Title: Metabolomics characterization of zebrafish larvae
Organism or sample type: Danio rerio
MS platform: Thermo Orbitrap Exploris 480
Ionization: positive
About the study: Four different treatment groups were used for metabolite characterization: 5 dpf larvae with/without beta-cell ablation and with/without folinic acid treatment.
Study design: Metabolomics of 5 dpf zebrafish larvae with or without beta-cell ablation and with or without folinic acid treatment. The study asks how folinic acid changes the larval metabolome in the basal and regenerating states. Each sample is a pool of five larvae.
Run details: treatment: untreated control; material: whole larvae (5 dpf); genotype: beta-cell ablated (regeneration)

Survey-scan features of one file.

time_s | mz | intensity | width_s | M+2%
331 | 78.287 | 1.0e5 | 3 | -
331 | 180.052 | 9.1e4 | 5 | -
332 | 221.086 | 3.2e5 | 23 | -
332 | 193.060 | 8.8e4 | 16 | -
332 | 540.330 | 8.4e4 | 3 | -
332 | 738.507 | 6.5e5 | 31 | 20
332 | 283.123 | 4.4e5 | 22 | -
332 | 731.542 | 4.3e5 | 41 | -
332 | 86.727 | 2.5e5 | 28 | -
332 | 716.523 | 1.7e5 | 12 | -
332 | 79.029 | 1.4e5 | 63 | -
332 | 258.059 | 1.3e5 | 27 | -
333 | 86.840 | 6.2e5 | 24 | -
333 | 240.080 | 5.2e5 | 34 | -
333 | 276.049 | 3.8e5 | 26 | -
333 | 533.185 | 3.7e5 | 12 | -
333 | 78.176 | 3.1e5 | 28 | -
333 | 497.162 | 2.9e5 | 19 | -
333 | 838.607 | 2.3e5 | 26 | 17
333 | 768.552 | 1.8e5 | 22 | -
333 | 188.092 | 1.8e5 | 16 | -
333 | 184.073 | 1.7e5 | 24 | -
333 | 555.168 | 1.7e5 | 5 | -
333 | 858.597 | 1.6e5 | 33 | -
333 | 796.582 | 1.6e5 | 37 | -
333 | 78.287 | 1.3e5 | 4 | -
333 | 816.591 | 1.3e5 | 14 | -
333 | 181.059 | 1.1e5 | 14 | -
333 | 236.098 | 1.0e5 | 7 | -
333 | 198.155 | 9.9e4 | 26 | -
333 | 277.104 | 9.7e4 | 24 | -
333 | 672.911 | 9.6e4 | 7 | -
333 | 716.434 | 9.1e4 | 20 | -
333 | 867.626 | 8.9e4 | 7 | -
333 | 86.952 | 8.4e4 | 11 | -
334 | 257.113 | 1.4e5 | 24 | -
334 | 692.523 | 1.3e5 | 24 | -
334 | 283.151 | 8.0e4 | 24 | -
334 | 195.141 | 7.8e4 | 23 | -
334 | 694.422 | 1.1e5 | 20 | -
335 | 238.123 | 1.2e5 | 20 | -
335 | 778.534 | 8.3e4 | 6 | -
336 | 238.068 | 1.4e5 | 14 | -
336 | 164.048 | 7.2e4 | 6 | -
336 | 273.121 | 2.7e5 | 22 | -
336 | 459.148 | 1.4e5 | 18 | -
336 | 738.447 | 9.5e4 | 12 | -
336 | 237.123 | 9.1e4 | 10 | -
336 | 241.101 | 8.1e4 | 13 | -
337 | 893.612 | 7.7e4 | 13 | -
338 | 101.071 | 3.9e5 | 3 | -
338 | 797.587 | 7.8e4 | 23 | -
340 | 769.558 | 8.8e4 | 24 | -
340 | 195.075 | 7.9e4 | 20 | -
340 | 278.106 | 4.9e5 | 22 | -
340 | 268.104 | 4.4e5 | 28 | -
340 | 302.207 | 2.9e5 | 16 | -
340 | 238.127 | 1.2e5 | 5 | -
340 | 803.539 | 1.1e5 | 39 | -
340 | 859.603 | 7.9e4 | 33 | -
340 | 164.047 | 7.9e4 | 8 | -
341 | 238.118 | 1.7e5 | 16 | -
341 | 256.104 | 7.6e4 | 8 | -
342 | 802.535 | 2.1e5 | 47 | -
342 | 194.104 | 9.5e4 | 14 | -
342 | 84.062 | 8.1e4 | 7 | -
344 | 296.147 | 2.0e5 | 24 | -
344 | 98.071 | 1.7e5 | 3 | -
344 | 401.143 | 2.6e5 | 18 | -
344 | 165.054 | 2.4e5 | 24 | -
344 | 92.510 | 1.1e5 | 21 | -
344 | 174.065 | 1.0e5 | 26 | -
344 | 327.106 | 9.5e4 | 9 | -
344 | 86.953 | 8.7e4 | 9 | -
344 | 508.366 | 7.2e4 | 4 | -
345 | 174.059 | 2.5e5 | 27 | -
347 | 121.076 | 1.2e5 | 12 | -
347 | 92.510 | 1.0e5 | 7 | -
347 | 86.953 | 8.4e4 | 7 | -
348 | 89.618 | 2.0e5 | 23 | -
348 | 295.166 | 2.1e5 | 21 | -
350 | 237.087 | 1.2e5 | 5 | -
350 | 89.843 | 1.1e5 | 20 | -
351 | 82.048 | 1.3e5 | 43 | -
351 | 74.060 | 8.2e4 | 20 | -
351 | 140.082 | 7.6e4 | 5 | -
353 | 210.048 | 1.6e5 | 18 | -
354 | 822.599 | 5.0e5 | 43 | -
354 | 186.039 | 3.1e5 | 33 | -
354 | 749.531 | 1.9e5 | 43 | -
354 | 92.510 | 1.3e5 | 5 | -
354 | 874.596 | 1.3e5 | 37 | -
354 | 770.569 | 1.2e5 | 30 | -
354 | 807.673 | 1.2e5 | 27 | -
354 | 86.953 | 9.0e4 | 3 | -
355 | 767.534 | 1.0e5 | 28 | -
356 | 806.697 | 8.3e4 | 22 | -
357 | 130.905 | 1.0e5 | 26 | -
357 | 86.953 | 9.2e4 | 12 | -
357 | 82.400 | 7.7e4 | 11 | -
357 | 235.111 | 7.3e4 | 12 | -
357 | 794.567 | 6.2e5 | 45 | -
357 | 791.579 | 4.9e5 | 37 | -
357 | 718.538 | 3.2e5 | 29 | -
357 | 785.585 | 2.1e5 | 32 | -
357 | 171.113 | 1.8e5 | 12 | -
357 | 89.843 | 1.6e5 | 7 | -
357 | 501.359 | 9.2e4 | 5 | -
357 | 690.545 | 7.7e4 | 21 | -
358 | 238.057 | 5.4e5 | 11 | -
358 | 744.554 | 4.7e5 | 27 | -
358 | 717.591 | 4.0e5 | 14 | 15
358 | 722.512 | 2.9e5 | 33 | -
358 | 778.573 | 2.7e5 | 45 | -
358 | 700.573 | 1.6e5 | 32 | -
358 | 127.087 | 1.5e5 | 10 | -
358 | 110.071 | 1.3e5 | 3 | -
358 | 807.494 | 1.1e5 | 5 | -
358 | 84.948 | 8.9e4 | 12 | -
358 | 824.610 | 7.8e4 | 25 | -
359 | 792.589 | 4.4e5 | 31 | -
359 | 767.578 | 2.0e5 | 30 | -
359 | 224.042 | 1.3e5 | 10 | -
359 | 82.053 | 4.7e5 | 114 | -
360 | 101.071 | 3.5e5 | 5 | -
360 | 83.060 | 1.9e5 | 3 | -
360 | 99.055 | 8.6e4 | 9 | -
361 | 749.617 | 8.1e4 | 10 | -
361 | 92.510 | 1.2e5 | 3 | -
361 | 844.526 | 1.0e5 | 16 | -
362 | 804.553 | 7.1e5 | 3 | -
362 | 220.083 | 6.3e5 | 3 | -
362 | 194.067 | 4.6e5 | 3 | -
362 | 278.088 | 3.8e5 | 3 | -
362 | 192.088 | 3.7e5 | 3 | -
362 | 880.585 | 2.9e5 | 3 | -
362 | 222.099 | 2.8e5 | 15 | -
362 | 280.104 | 2.3e5 | 4 | -
362 | 854.568 | 1.5e5 | 7 | -
362 | 145.047 | 1.3e5 | 3 | -
362 | 245.186 | 9.3e4 | 5 | -
362 | 878.570 | 8.5e4 | 6 | -
363 | 701.576 | 8.4e4 | 22 | -
364 | 346.332 | 1.5e5 | 33 | -
364 | 245.095 | 1.4e5 | 16 | -
364 | 731.606 | 1.3e5 | 21 | -
364 | 761.584 | 8.1e4 | 36 | -
365 | 706.539 | 7.1e5 | 25 | 11
365 | 89.731 | 6.9e5 | 38 | -
365 | 733.557 | 4.6e5 | 31 | -
365 | 766.574 | 3.6e5 | 35 | -
365 | 806.491 | 3.0e5 | 30 | -
365 | 806.669 | 2.5e5 | 43 | -
365 | 89.843 | 1.5e5 | 9 | -
365 | 89.729 | 1.4e5 | 31 | -
365 | 145.047 | 1.3e5 | 3 | -
365 | 92.510 | 1.3e5 | 10 | -
365 | 84.948 | 9.4e4 | 8 | -
365 | 806.443 | 9.3e4 | 30 | -
365 | 523.371 | 9.1e4 | 52 | -
365 | 864.623 | 7.0e5 | 10 | 29
365 | 237.081 | 6.9e5 | 3 | -
365 | 284.122 | 6.8e5 | 4 | -
365 | 804.553 | 6.5e5 | 3 | -
365 | 318.081 | 6.2e5 | 3 | -
365 | 828.552 | 5.5e5 | 21 | -
365 | 220.083 | 4.8e5 | 3 | -
365 | 748.528 | 4.2e5 | 35 | -
365 | 790.536 | 3.6e5 | 36 | -
365 | 278.088 | 3.4e5 | 3 | -
365 | 194.067 | 3.4e5 | 3 | -
365 | 721.587 | 3.1e5 | 3 | -
365 | 628.383 | 3.1e5 | 3 | -
365 | 270.106 | 2.7e5 | 3 | -
365 | 823.603 | 2.7e5 | 43 | -
365 | 650.396 | 2.6e5 | 3 | -
365 | 606.370 | 2.5e5 | 6 | -
365 | 880.586 | 2.5e5 | 3 | -
365 | 672.409 | 2.1e5 | 3 | -
365 | 159.028 | 2.0e5 | 3 | -
365 | 788.522 | 2.0e5 | 3 | -
365 | 694.422 | 1.8e5 | 4 | -
365 | 78.176 | 1.7e5 | 2 | -
365 | 738.451 | 1.6e5 | 4 | -
365 | 716.435 | 1.4e5 | 3 | -
365 | 750.537 | 1.4e5 | 28 | -
365 | 746.567 | 1.4e5 | 26 | -
365 | 816.647 | 1.3e5 | 3 | -
365 | 754.538 | 1.2e5 | 3 | -
365 | 813.685 | 1.2e5 | 4 | -
365 | 225.118 | 1.1e5 | 13 | -
365 | 838.540 | 1.0e5 | 3 | -
365 | 787.669 | 1.0e5 | 18 | -
365 | 104.107 | 8.5e4 | 50 | -
365 | 178.123 | 8.3e4 | 22 | -
365 | 725.557 | 8.1e4 | 4 | -
365 | 778.536 | 7.9e4 | 6 | -
365 | 662.484 | 7.5e4 | 71 | -
365 | 479.345 | 7.2e4 | 23 | -
366 | 276.126 | 5.1e5 | 10 | -
